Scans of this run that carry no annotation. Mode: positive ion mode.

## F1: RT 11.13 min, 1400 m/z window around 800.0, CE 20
over 40%	163.0525
10 to 40%	419.1872
up to 10%	419.1594; 419.2054

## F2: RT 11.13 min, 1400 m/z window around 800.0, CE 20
over 40%	163.0524

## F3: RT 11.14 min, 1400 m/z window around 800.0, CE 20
over 40%	163.0515

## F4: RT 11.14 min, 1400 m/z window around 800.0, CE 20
over 40%	163.0508

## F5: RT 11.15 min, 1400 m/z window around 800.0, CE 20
over 40%	163.0516
10 to 40%	287.0646; 287.0797

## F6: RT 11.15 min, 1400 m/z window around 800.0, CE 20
over 40%	163.0515
10 to 40%	287.0615; 287.0755

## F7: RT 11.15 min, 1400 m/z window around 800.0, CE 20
over 40%	163.0525; 419.2040
10 to 40%	419.2332

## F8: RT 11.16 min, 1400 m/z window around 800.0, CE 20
over 40%	163.0476; 163.0561

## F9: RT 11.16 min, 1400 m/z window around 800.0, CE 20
over 40%	163.0526

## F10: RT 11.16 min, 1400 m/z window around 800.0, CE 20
over 40%	135.1306; 163.0514; 163.0600
10 to 40%	287.0518; 287.0710; 287.0857

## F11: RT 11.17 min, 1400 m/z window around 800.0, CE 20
over 40%	135.1288; 163.0485

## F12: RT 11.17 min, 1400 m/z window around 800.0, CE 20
over 40%	135.1273; 163.0508
10 to 40%	137.1454

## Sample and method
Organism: Centella asiatica
MS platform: Waters Synapt-XS
Method: HSS T3 C18 reversed phase, positive ESI, Synapt XS
Callus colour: white
Treatment: white fluorescent light
Material: callus
Extract: methanol
Sample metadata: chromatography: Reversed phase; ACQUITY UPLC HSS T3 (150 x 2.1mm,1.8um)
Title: Reprogramming the metabolome of Centella asiatica (L.) Urban callus: Profiling of newly synthesized cryptic anthocyanins triggered by LED light exposure
